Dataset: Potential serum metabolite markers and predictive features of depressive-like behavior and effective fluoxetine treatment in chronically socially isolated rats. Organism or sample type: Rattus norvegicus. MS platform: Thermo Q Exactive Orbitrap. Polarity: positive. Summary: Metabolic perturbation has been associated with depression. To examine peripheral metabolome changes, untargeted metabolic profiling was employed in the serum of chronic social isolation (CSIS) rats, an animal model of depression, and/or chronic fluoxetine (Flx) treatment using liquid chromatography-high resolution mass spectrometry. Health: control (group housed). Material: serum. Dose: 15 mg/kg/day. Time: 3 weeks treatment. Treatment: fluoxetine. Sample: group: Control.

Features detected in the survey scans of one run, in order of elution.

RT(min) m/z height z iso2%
1.61 111.0551 2.1e6 - -
1.72 239.1383 1.8e6 1 -
1.78 83.0602 7.6e7 1 -
1.78 220.1173 2.8e7 1 -
1.78 386.1351 5.3e6 1 30
1.78 139.0498 2.2e6 - -
1.83 153.0655 1.5e8 1 -
1.83 177.0654 6.8e7 1 -
1.83 154.0494 2.7e7 1 -
1.83 136.0389 9.1e6 1 -
1.83 166.0413 4.0e6 - -
1.94 464.2994 4.0e6 1 6
1.94 233.0913 1.6e6 - -
2.00 83.0602 8.1e7 1 -
2.00 185.1280 6.3e6 1 -
2.00 81.0446 5.8e6 - -
2.00 126.0910 2.0e6 1 -
2.00 144.9818 1.7e6 1 -
2.05 224.0831 1.2e8 1 32
2.05 207.0566 3.0e7 1 31
2.05 166.0414 1.3e7 1 32
2.05 649.4740 1.1e7 1 10
2.05 125.0150 1.0e7 1 33
2.05 179.0617 7.7e6 1 30
2.05 206.0726 1.6e6 1 30
2.11 151.0610 4.2e6 1 -
2.11 374.1364 2.0e6 - -
2.16 298.0957 1.9e6 - -
2.22 466.3149 1.6e6 1 -
2.44 254.0937 3.6e6 1 31
2.66 86.0598 4.3e6 1 -
2.72 150.0581 1.2e7 1 4
2.72 649.4747 2.8e6 1 -
2.72 170.0808 2.5e6 1 -
2.72 147.0762 1.9e6 - -
2.83 100.0755 3.4e6 - -
2.88 184.0601 6.2e6 1 -
2.88 195.1124 2.6e6 - -
2.88 148.0753 1.6e6 1 -
2.94 466.3151 6.3e6 1 -
